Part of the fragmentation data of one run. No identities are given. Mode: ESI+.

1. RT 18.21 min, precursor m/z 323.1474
Mass, I
323.146, 100
308.030, 14
253.102, 11
251.126, 32
246.002, 10
227.990, 11
215.033, 12
192.964, 13
187.016, 10
175.128, 15
160.974, 11
141.997, 12
133.105, 14
111.117, 10

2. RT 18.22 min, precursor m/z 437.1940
Mass, I
437.194, 100
435.215, 19
392.217, 25
391.190, 21
363.145, 21
349.127, 21
346.169, 18
317.203, 20
212.096, 19
207.100, 18
172.097, 29
158.085, 18
125.110, 21
119.088, 18

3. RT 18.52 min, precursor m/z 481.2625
Mass, I
481.263, 100
479.261, 9
445.260, 10
390.113, 8
372.035, 7
343.216, 8
326.880, 10
300.178, 8
254.097, 7
240.075, 7
224.173, 7
184.091, 10
172.094, 8
105.066, 8

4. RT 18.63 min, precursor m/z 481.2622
Mass, I
481.265, 100
415.264, 8
368.722, 9
346.213, 7
345.254, 14
343.216, 15
302.156, 8
299.243, 9
285.807, 9
284.814, 7
191.179, 8
181.043, 7
123.077, 8
108.056, 8

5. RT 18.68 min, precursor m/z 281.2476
Mass, I
222.154, 6
192.076, 6
178.171, 6
159.117, 6
155.103, 6
150.025, 22
149.023, 100
135.118, 11
125.103, 6
121.072, 6
121.029, 13
107.084, 6
105.040, 9
101.060, 6

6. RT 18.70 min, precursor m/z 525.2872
Mass, I
525.290, 100
523.463, 10
523.285, 8
398.143, 9
343.223, 7
301.206, 8
301.164, 9
219.106, 7
184.891, 8
176.097, 7
172.098, 9
137.131, 8
121.836, 8
91.054, 8

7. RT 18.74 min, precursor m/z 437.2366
Mass, I
437.237, 100
435.367, 11
403.361, 12
395.183, 10
335.083, 10
250.131, 9
219.125, 9
212.151, 10
207.218, 14
202.919, 11
197.120, 9
194.084, 11
192.076, 10
174.069, 11

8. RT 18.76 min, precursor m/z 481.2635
Mass, I
481.261, 100
479.425, 10
479.280, 17
423.393, 12
422.229, 11
421.359, 19
317.016, 10
304.135, 11
291.234, 12
240.089, 12
212.114, 9
177.117, 10
172.097, 12
111.121, 12

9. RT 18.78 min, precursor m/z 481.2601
Mass, I
481.263, 100
479.215, 7
420.380, 6
388.341, 8
360.041, 6
356.261, 6
352.847, 6
343.226, 9
240.082, 6
205.157, 6
187.078, 8
186.115, 7
172.084, 7
163.146, 7

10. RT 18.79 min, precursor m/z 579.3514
Mass, I
579.351, 100
577.425, 16
533.291, 11
380.887, 11
352.832, 13
347.209, 11
339.182, 14
301.141, 13
275.150, 13
269.138, 14
257.236, 13
243.086, 16
189.123, 12
184.148, 11

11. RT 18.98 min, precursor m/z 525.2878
Mass, I
525.293, 100
523.283, 12
523.257, 8
477.063, 7
441.816, 9
368.063, 8
319.274, 7
297.129, 8
239.043, 8
217.134, 7
185.993, 10
184.889, 18
135.117, 7
95.087, 7

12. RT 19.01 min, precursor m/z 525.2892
Mass, I
525.288, 100
523.583, 9
477.835, 14
476.559, 11
474.656, 11
443.313, 10
441.803, 10
417.114, 9
252.882, 19
218.989, 13
201.089, 9
197.126, 11
184.988, 9
184.887, 25

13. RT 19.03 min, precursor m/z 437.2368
Mass, I
437.238, 100
395.028, 10
380.169, 9
368.269, 10
281.175, 9
269.265, 9
268.118, 10
260.883, 11
195.924, 9
192.186, 9
184.888, 42
153.888, 10
123.121, 9
123.079, 10

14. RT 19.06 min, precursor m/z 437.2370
Mass, I
437.234, 100
435.302, 17
435.233, 10
389.194, 8
249.911, 9
224.971, 8
216.964, 8
212.093, 8
191.173, 7
189.166, 9
184.889, 28
177.042, 10
158.078, 9
133.035, 7

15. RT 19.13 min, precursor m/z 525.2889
Mass, I
525.290, 100
523.594, 11
346.792, 13
310.215, 8
291.183, 7
252.875, 9
233.160, 8
226.956, 8
212.087, 8
194.084, 8
184.890, 18
177.051, 11
173.103, 8
141.129, 8

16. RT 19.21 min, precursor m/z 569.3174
Mass, I
569.310, 100
428.468, 10
392.839, 11
346.797, 12
302.823, 10
301.165, 11
284.812, 10
263.048, 10
227.954, 12
226.951, 10
218.087, 9
184.889, 11
182.896, 10
174.064, 11

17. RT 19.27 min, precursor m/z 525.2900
Mass, I
525.284, 100
388.838, 9
367.102, 8
323.146, 8
322.855, 10
317.019, 9
301.125, 11
252.872, 19
248.085, 8
240.092, 9
206.117, 9
184.886, 28
182.887, 10
151.014, 8

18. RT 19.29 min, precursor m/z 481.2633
Mass, I
481.261, 100
441.307, 8
347.809, 8
286.978, 8
270.846, 9
255.110, 11
230.138, 10
228.876, 11
226.875, 9
193.160, 8
193.118, 9
172.094, 17
164.842, 11
153.105, 9

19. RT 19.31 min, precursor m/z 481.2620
Mass, I
481.264, 100
479.233, 15
442.312, 9
440.846, 10
376.979, 9
348.180, 12
345.237, 11
284.988, 12
284.819, 17
268.825, 9
174.035, 11
160.908, 9
117.063, 9
116.982, 10

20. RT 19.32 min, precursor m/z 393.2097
Mass, I
393.210, 100
391.292, 12
375.244, 11
203.021, 10
199.000, 10
196.860, 11
196.066, 10
189.008, 11
186.115, 9
184.887, 19
174.996, 10
158.997, 19
149.022, 28
134.090, 10

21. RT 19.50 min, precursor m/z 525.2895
Mass, I
525.291, 100
463.659, 9
415.868, 8
335.006, 8
305.899, 9
305.048, 8
289.838, 7
240.921, 7
193.146, 8
184.899, 7
177.014, 8
135.119, 7
135.001, 9
125.096, 9

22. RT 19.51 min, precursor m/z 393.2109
Mass, I
393.213, 100
367.201, 16
311.185, 10
257.851, 13
253.127, 9
229.020, 13
199.028, 16
194.017, 9
184.897, 11
174.994, 10
172.089, 11
170.999, 10
151.026, 11
149.026, 21

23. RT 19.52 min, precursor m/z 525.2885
Mass, I
525.286, 100
404.259, 7
400.742, 7
377.140, 7
346.772, 8
322.942, 8
282.006, 8
256.821, 7
255.113, 7
242.844, 7
188.994, 7
184.889, 10
165.013, 7
114.969, 7

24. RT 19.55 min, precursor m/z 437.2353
Mass, I
437.236, 100
393.938, 12
378.431, 11
252.880, 13
238.932, 11
213.113, 12
208.102, 11
184.979, 10
184.891, 13
172.841, 10
158.987, 11
158.912, 10
144.103, 12
90.974, 10

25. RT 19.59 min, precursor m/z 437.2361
Mass, I
437.235, 100
435.258, 7
434.823, 9
329.152, 7
273.144, 7
272.274, 8
249.107, 7
215.091, 7
207.140, 7
207.040, 8
186.109, 12
184.889, 18
158.093, 7
116.973, 7

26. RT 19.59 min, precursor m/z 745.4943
Mass, I
745.486, 21
551.606, 13
551.505, 12
530.635, 11
489.129, 14
435.238, 12
411.945, 11
380.852, 13
299.260, 11
261.114, 16
240.076, 12
200.955, 11
195.004, 100
134.012, 13

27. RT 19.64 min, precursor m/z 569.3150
Mass, I
569.314, 100
567.286, 8
421.897, 7
396.737, 9
383.210, 8
365.831, 8
331.153, 8
284.314, 7
246.120, 8
236.863, 7
184.888, 7
164.922, 9
130.093, 11
101.065, 11

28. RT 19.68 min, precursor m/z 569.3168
Mass, I
569.313, 100
484.751, 7
443.940, 8
421.689, 8
416.760, 9
402.874, 8
350.904, 8
337.108, 9
318.851, 9
253.142, 8
226.961, 9
213.020, 7
208.972, 8
184.907, 14

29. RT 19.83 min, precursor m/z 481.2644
Mass, I
481.263, 100
479.039, 8
424.441, 9
383.323, 10
367.795, 10
355.278, 8
333.908, 11
328.828, 9
285.035, 9
278.897, 10
220.822, 10
193.868, 8
172.097, 13
161.966, 9

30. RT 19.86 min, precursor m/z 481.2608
Mass, I
481.262, 100
408.735, 8
343.728, 10
335.082, 8
301.858, 7
287.908, 7
278.846, 7
268.919, 7
226.886, 7
214.823, 9
202.973, 7
172.094, 9
147.910, 8
100.967, 7

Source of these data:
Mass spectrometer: maXis
Study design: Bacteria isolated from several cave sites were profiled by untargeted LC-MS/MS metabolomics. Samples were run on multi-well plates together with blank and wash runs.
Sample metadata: run type: blank
Data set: Cave Bacteria Metabolic Profiling
Keywords: Cave Bacteria
Accession: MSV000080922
